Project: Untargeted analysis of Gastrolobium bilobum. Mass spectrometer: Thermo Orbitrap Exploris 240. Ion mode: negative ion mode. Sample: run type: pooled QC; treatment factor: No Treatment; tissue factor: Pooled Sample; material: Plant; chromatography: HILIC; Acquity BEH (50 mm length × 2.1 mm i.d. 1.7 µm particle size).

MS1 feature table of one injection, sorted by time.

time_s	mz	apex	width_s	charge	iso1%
89	69.2409	1.8e5	1	-	-
89	688.1628	1.1e5	2	-	-
89	343.1399	8.1e4	1	-	-
89	187.0976	6.6e4	2	-	-
89	227.0606	6.0e4	4	-	-
89	355.1037	3.2e5	1	1	14
89	182.9804	5.2e4	2	-	-
89	190.0357	5.1e4	5	-	-
89	216.0877	5.5e4	3	-	-
89	85.0295	5.3e4	3	-	-
89	439.0890	6.9e4	1	-	-
89	388.0920	4.0e5	1	1	14
89	371.1019	1.9e5	1	-	-
89	361.0730	1.5e5	1	-	-
89	168.9810	5.1e4	7	-	-
90	269.0315	2.4e5	2	-	-
90	251.0207	1.3e5	2	-	-
90	205.9324	6.1e4	2	-	-
90	290.9222	5.6e4	1	-	-
90	165.0226	1.4e5	5	-	-
90	222.9347	1.4e5	1	-	-
90	267.0834	1.2e5	2	-	-
90	204.0878	3.0e5	2	1	13
90	68.9958	1.5e5	7	-	-
90	98.9068	1.0e5	5	-	-
90	263.9380	7.5e4	2	-	-
90	215.0392	7.3e4	2	-	-
90	212.9059	6.1e4	1	-	-
90	476.1441	5.2e4	1	-	-
90	197.0288	5.1e4	2	-	-
90	261.0004	1.9e5	1	-	-
90	513.0387	9.2e4	1	-	-
90	501.1593	9.1e4	2	-	-
90	144.9919	8.0e4	2	-	-
90	174.9028	5.6e4	2	-	-
90	423.1429	2.6e5	1	1	26
90	487.0908	1.1e5	1	1	39
90	455.1538	8.9e4	1	-	-
90	421.1365	7.7e4	1	-	-
90	182.9778	6.8e4	7	-	-
